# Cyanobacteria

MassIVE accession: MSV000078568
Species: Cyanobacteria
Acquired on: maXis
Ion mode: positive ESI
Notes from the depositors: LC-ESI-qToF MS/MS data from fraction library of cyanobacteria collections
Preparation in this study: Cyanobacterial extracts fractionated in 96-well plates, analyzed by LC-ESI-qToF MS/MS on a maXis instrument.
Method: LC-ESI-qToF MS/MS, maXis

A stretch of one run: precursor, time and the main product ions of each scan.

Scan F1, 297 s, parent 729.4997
Ion m/z	Relative intensity
157.1125	109
203.1089	107
234.1896	171
314.1854	99
334.2003	125
347.1529	117
374.2234	154
376.2466	1000
377.2489	541
417.2642	117
421.2159	130
422.2855	161
423.2844	187
425.2536	126

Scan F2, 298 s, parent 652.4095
Ion m/z	Relative intensity
224.1650	202
239.0901	194
255.0797	191
257.1025	138
277.1933	109
329.1473	181
347.1517	100
366.1851	343
369.2716	111
382.1864	202
384.1967	178
493.2834	98
650.3979	1000
652.4138	829

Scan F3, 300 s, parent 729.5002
Ion m/z	Relative intensity
187.1558	63
219.0634	57
261.0728	64
295.1803	61
324.2065	56
347.1551	78
374.2285	135
376.2466	1000
377.2511	185
378.2594	126
392.2384	77
422.2832	103
492.8404	60
729.5016	92

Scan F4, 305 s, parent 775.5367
Ion m/z	Relative intensity
187.0251	50
309.2379	54
374.2323	65
376.2480	659
377.2478	268
391.2003	53
392.2341	52
419.2675	65
420.2706	87
421.1647	53
422.2877	1000
423.2941	301
424.2930	167
632.3941	77

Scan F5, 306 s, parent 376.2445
Ion m/z	Relative intensity
176.0695	14
330.1482	8
374.2311	141
376.2477	1000

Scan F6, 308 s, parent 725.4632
Ion m/z	Relative intensity
374.2311	195
375.2332	61
376.2468	1000
377.2481	183

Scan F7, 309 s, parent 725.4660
Ion m/z	Relative intensity
374.2301	307
375.2336	99
376.2457	1000
377.2497	193

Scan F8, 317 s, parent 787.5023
Ion m/z	Relative intensity
224.0609	94
352.2457	150
374.2325	189
376.1859	102
376.2447	629
377.2475	213
378.2522	125
379.2697	155
392.2427	112
422.2804	219
423.2964	130
434.2507	1000
435.2565	341
787.5064	123

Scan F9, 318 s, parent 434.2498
Ion m/z	Relative intensity
99.0415	27
137.1005	30
212.2036	36
217.1232	28
255.0996	31
256.9755	31
261.1530	34
318.1211	34
330.0851	36
330.2407	28
355.1183	35
374.2277	49
392.2874	27
434.2527	1000

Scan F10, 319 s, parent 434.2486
Ion m/z	Relative intensity
108.0812	19
133.0980	22
137.1166	22
138.0878	25
149.0298	19
159.0231	23
306.1195	19
332.3268	25
333.2050	42
348.1718	21
373.0077	22
374.2581	24
431.1566	20
434.2525	1000

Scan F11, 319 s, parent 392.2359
Ion m/z	Relative intensity
153.0543	210
165.0964	91
201.1364	98
233.1172	88
235.1281	179
279.1177	94
313.1205	88
320.1259	89
331.1559	99
346.2382	156
349.1551	124
359.2104	86
377.1671	101
392.2377	1000

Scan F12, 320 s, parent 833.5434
Ion m/z	Relative intensity
234.1772	92
306.7153	93
310.0919	95
310.9266	112
390.0154	101
422.2877	766
423.2924	271
424.2878	154
425.2914	93
434.2502	1000
435.2543	209
436.2603	157
506.2607	97
574.0385	104
